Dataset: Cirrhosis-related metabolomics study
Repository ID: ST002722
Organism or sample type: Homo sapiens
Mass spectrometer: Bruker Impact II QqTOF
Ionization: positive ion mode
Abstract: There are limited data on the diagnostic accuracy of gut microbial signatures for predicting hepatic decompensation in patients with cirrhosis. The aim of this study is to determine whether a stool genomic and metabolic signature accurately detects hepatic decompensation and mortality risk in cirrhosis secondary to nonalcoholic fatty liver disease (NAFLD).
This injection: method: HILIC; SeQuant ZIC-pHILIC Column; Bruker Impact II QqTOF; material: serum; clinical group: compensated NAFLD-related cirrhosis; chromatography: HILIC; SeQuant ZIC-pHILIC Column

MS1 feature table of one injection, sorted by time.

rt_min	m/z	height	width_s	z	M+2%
0.13	315.234	8.4e2	9	-	-
0.13	213.147	4.0e2	9	-	-
0.17	345.205	6.8e2	19	-	-
0.17	348.312	5.6e2	13	-	-
0.17	244.189	4.1e2	6	-	-
0.17	153.091	4.3e2	10	-	-
0.19	628.381	6.6e2	27	-	-
0.20	340.035	6.2e2	25	-	-
0.20	128.082	5.1e2	31	-	-
0.23	89.071	5.0e2	9	-	-
0.23	137.071	4.2e2	10	-	-
0.25	420.335	5.2e2	8	-	-
0.29	168.069	5.5e2	6	-	-
0.29	251.988	5.5e2	7	-	-
0.31	251.183	7.0e2	8	-	-
0.31	325.311	7.0e2	27	-	-
0.31	347.194	6.5e2	19	-	-
0.31	664.465	5.4e2	7	-	-
0.33	119.087	7.9e2	21	-	-
0.33	147.113	5.2e2	6	-	-
0.34	391.289	5.6e2	8	-	-
0.34	211.170	5.1e2	3	-	-
0.36	255.233	6.7e2	9	-	-
0.36	561.312	5.2e2	28	-	-
0.36	364.046	4.7e2	12	-	-
0.40	137.070	5.8e2	6	-	-
0.41	391.284	4.9e2	7	-	-
0.41	723.940	4.4e2	7	-	-
0.41	110.061	3.7e2	9	-	-
0.43	123.055	6.5e2	7	-	-
0.45	128.026	7.1e2	22	-	-
0.45	229.198	5.9e2	13	-	-
0.45	309.227	5.7e2	8	-	-
0.45	166.097	5.4e2	9	-	-
0.48	117.092	6.3e2	7	-	-
0.49	419.316	6.6e2	44	-	-
0.49	344.225	5.4e2	14	-	-
0.52	216.123	4.0e2	8	-	-
0.53	153.065	5.6e2	7	-	-
0.54	113.071	5.1e2	10	-	-
